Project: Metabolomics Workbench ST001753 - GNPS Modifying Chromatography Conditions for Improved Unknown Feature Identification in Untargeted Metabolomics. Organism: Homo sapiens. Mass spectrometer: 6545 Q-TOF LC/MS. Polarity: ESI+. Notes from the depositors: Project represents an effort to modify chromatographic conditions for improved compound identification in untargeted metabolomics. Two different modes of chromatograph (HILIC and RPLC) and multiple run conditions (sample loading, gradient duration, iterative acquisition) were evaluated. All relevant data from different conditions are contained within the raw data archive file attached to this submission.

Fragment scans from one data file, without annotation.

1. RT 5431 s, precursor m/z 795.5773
86.0963 (67), 184.0720 (908), 185.0767 (80), 186.0774 (95), 586.5255 (39), 612.5065 (107), 735.4998 (57), 736.5012 (91), 784.5784 (54), 795.5822 (999)

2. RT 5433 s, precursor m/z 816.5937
184.0702 (999), 184.2097 (50), 633.5221 (92), 756.4868 (57), 757.4873 (136), 816.5903 (597)

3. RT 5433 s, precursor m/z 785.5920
86.0949 (54), 104.1079 (55), 184.0727 (999), 185.0736 (167), 785.5846 (453)

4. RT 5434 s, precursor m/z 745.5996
184.0729 (999), 185.0756 (155), 745.5935 (459)

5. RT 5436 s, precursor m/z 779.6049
118.1205 (999), 530.1308 (142), 720.5705 (133)

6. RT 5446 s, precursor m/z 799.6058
184.0725 (999), 185.0763 (140), 799.6038 (766)

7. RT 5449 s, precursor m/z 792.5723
184.0722 (258), 651.5336 (999), 652.5375 (170), 792.5798 (125)

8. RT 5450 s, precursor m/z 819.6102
184.0723 (999), 185.0767 (168), 819.6065 (819)

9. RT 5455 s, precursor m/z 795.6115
184.0727 (999), 185.0760 (158), 795.6100 (715)

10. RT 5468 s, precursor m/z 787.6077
184.0728 (999), 185.0757 (165), 787.6061 (862)

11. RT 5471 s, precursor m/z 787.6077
184.0727 (999), 185.0758 (129), 787.6053 (800)

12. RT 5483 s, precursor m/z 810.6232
184.0725 (999), 185.0753 (67)

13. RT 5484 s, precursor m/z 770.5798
184.0725 (428), 629.5489 (999), 630.5518 (165)

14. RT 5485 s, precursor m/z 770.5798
184.0721 (559), 629.5490 (999), 630.5534 (171)

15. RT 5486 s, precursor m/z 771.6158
184.0727 (999), 630.5509 (248), 631.5510 (41), 771.6240 (169)

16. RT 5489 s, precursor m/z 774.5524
81.0696 (44), 120.9663 (66), 145.9960 (52), 164.0076 (356), 184.0723 (999), 463.2188 (55), 633.5192 (102), 731.4954 (482), 732.4984 (66)

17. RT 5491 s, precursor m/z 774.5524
164.0075 (77), 184.0724 (999), 463.2184 (48), 731.4969 (236)

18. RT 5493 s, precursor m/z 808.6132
107.0837 (99), 115.1088 (102), 124.9887 (91), 184.0720 (999), 530.3338 (58), 628.5996 (147), 749.5174 (59), 750.5066 (50), 775.4921 (50), 790.6490 (133), 808.6043 (401)

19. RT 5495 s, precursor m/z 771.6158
72.0882 (56), 184.0720 (999), 185.0766 (110), 771.6084 (388)

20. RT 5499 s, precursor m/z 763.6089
184.0722 (999), 185.0754 (236), 763.6027 (685)

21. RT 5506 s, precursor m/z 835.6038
86.0968 (21), 146.9812 (56), 184.0723 (489), 652.5354 (75), 776.5277 (146), 835.6016 (999)

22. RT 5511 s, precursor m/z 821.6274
184.0728 (999), 185.0761 (80), 821.6237 (401)

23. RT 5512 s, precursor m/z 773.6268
184.0726 (999), 185.0762 (128), 773.6230 (630)

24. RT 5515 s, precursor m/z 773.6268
184.0722 (999), 185.0750 (137), 773.6248 (442)

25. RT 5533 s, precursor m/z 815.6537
184.0725 (999), 185.0751 (131)

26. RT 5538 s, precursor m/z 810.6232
184.0728 (999), 630.6177 (59), 792.6692 (73)

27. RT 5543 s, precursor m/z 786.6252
184.0725 (999), 185.0761 (43)

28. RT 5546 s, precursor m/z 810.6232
184.0725 (999)

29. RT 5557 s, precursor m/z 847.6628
86.0965 (30), 146.9794 (20), 184.0729 (398), 642.5856 (17), 664.5960 (71), 787.5605 (18), 788.5822 (197), 789.5881 (26), 847.6553 (999)

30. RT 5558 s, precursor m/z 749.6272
184.0725 (999), 185.0760 (206), 749.6241 (580)

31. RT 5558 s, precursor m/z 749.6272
184.0728 (999), 185.0757 (178), 749.6224 (540)

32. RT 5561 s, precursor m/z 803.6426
184.0729 (999), 185.0755 (255), 186.0775 (157), 760.5321 (51), 803.6368 (594)

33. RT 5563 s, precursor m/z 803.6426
184.0724 (999), 185.0759 (213), 186.0770 (85), 803.6342 (579)

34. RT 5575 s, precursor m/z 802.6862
184.0726 (999), 185.0752 (201), 619.6147 (43), 802.6842 (335)

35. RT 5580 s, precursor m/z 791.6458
87.1004 (44), 184.0717 (999), 185.0771 (334), 186.0771 (70), 187.0741 (46), 791.6386 (705)

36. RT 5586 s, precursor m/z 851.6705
184.0726 (972), 185.0755 (125), 792.5651 (54), 851.6641 (999)

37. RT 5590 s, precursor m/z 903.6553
776.5926 (87), 835.6647 (999), 836.6644 (150), 903.6617 (120)

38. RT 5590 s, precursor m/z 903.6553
776.5922 (109), 835.6633 (999), 836.6664 (147), 903.6567 (105)

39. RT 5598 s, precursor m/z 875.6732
184.0722 (893), 185.0754 (139), 875.6682 (999)

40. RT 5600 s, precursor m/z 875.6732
184.0728 (999), 185.0746 (136), 875.6695 (919)

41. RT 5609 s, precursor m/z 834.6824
86.0964 (89), 146.9800 (25), 184.0731 (95), 652.5973 (182), 776.5901 (567), 834.6782 (999)

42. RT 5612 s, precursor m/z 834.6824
86.0962 (86), 184.0715 (611), 185.0757 (98), 652.5958 (191), 776.5904 (718), 834.6796 (999)

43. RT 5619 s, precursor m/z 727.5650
226.9487 (87), 277.1777 (85), 291.2652 (30), 323.1937 (117), 341.2056 (40), 359.2190 (31), 383.2754 (24), 397.8854 (13), 403.3500 (90), 426.2973 (67), 429.3725 (111), 429.4325 (7), 541.4487 (75), 630.1665 (40), 644.5817 (58), 691.5864 (10), 709.6149 (139), 710.6213 (83), 718.4061 (34), 723.4044 (8), 727.5660 (999)

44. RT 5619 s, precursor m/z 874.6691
184.0728 (999), 815.5911 (50), 874.6652 (769)

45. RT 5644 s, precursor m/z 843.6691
184.0723 (992), 185.0752 (142), 843.6643 (999)

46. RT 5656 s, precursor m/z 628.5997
43.0194 (8), 109.1021 (10), 327.2532 (9), 355.2823 (151), 356.2834 (10), 383.3129 (44), 523.4748 (36), 551.5004 (11), 628.5988 (999)

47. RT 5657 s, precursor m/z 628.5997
57.0703 (29), 71.0499 (10), 239.2368 (13), 327.2526 (14), 355.2819 (214), 356.2844 (16), 383.3126 (22), 523.4720 (25), 551.4992 (28), 552.4962 (11), 628.5993 (999)

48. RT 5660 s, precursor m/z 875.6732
86.0966 (38), 146.9814 (41), 184.0720 (768), 599.5001 (54), 692.5978 (40), 816.5948 (173), 875.6682 (999)

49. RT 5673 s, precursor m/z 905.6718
778.6038 (116), 837.6800 (999), 838.6829 (173), 905.6678 (135)

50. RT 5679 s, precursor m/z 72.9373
42.0353 (144), 44.9972 (166), 45.0339 (134), 55.9350 (260), 57.0564 (160), 71.0617 (50), 72.9373 (999)

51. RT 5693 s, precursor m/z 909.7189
171.1012 (8), 184.0686 (27), 184.1201 (10), 226.1326 (8), 283.0158 (26), 284.0242 (31), 285.0241 (11), 342.3004 (7), 364.2926 (8), 544.3362 (41), 545.3456 (15), 624.4962 (8), 625.5129 (8), 626.5207 (6), 629.4720 (6), 649.5073 (19), 653.4535 (7), 655.4891 (11), 830.2722 (7), 874.6927 (20), 877.6854 (12), 909.7136 (999)

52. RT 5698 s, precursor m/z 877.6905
184.0723 (999), 185.0756 (128), 601.5179 (66), 877.6823 (920)

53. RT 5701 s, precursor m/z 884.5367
46.0649 (24), 47.0684 (22), 110.1029 (22), 184.0717 (28), 283.0174 (403), 284.0201 (43), 314.2685 (22), 339.2904 (27), 601.5131 (26), 602.5180 (25), 624.5042 (49), 625.5152 (158), 837.6824 (19), 849.6880 (22), 884.5316 (999)

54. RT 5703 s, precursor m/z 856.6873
184.0723 (999), 185.0733 (46), 201.1613 (45), 283.0168 (130), 285.2177 (64), 519.4427 (54), 521.4544 (69), 621.4707 (41), 821.6623 (88), 837.6772 (154), 838.6863 (92), 856.6804 (850)

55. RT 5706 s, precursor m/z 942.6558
815.5887 (81), 874.6646 (999), 875.6696 (152), 942.6525 (114)

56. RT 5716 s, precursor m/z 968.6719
841.6046 (82), 900.6783 (999), 901.6812 (119), 968.6652 (116)

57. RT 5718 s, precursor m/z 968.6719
841.6001 (56), 900.6794 (999), 901.6862 (135), 968.6705 (127)

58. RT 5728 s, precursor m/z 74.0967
44.0503 (680), 45.0585 (129), 46.0656 (999), 74.0961 (182)

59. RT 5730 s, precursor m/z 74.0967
44.0502 (224), 46.0654 (999), 74.0962 (332)

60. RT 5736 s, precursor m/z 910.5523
57.0699 (10), 74.0960 (9), 163.1444 (9), 259.2008 (13), 283.0171 (200), 284.0204 (13), 285.0210 (17), 341.3015 (9), 342.3048 (12), 497.3582 (9), 595.4532 (11), 597.4827 (10), 598.4863 (13), 600.4791 (10), 627.5311 (10), 628.4663 (12), 628.5361 (39), 649.5190 (14), 650.5146 (77), 651.5359 (21), 875.7021 (51), 910.5497 (999)

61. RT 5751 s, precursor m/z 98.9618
53.9386 (355), 54.0331 (804), 55.9342 (755), 57.9427 (594), 62.9628 (999), 71.9261 (63), 72.0972 (80), 80.9725 (629)

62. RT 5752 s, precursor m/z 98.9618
70.9417 (999), 71.0127 (606), 80.9729 (798)

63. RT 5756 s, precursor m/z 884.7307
149.1305 (50), 184.0719 (115), 241.1946 (50), 243.2063 (55), 259.2019 (189), 283.0176 (383), 311.2570 (49), 337.2710 (62), 545.4474 (62), 547.4716 (51), 569.4567 (200), 571.4678 (84), 573.4833 (166), 575.4991 (47), 593.4480 (64), 594.4628 (61), 595.4683 (272), 603.5347 (89), 625.5196 (99), 831.6786 (52), 849.6952 (999), 850.6987 (113)
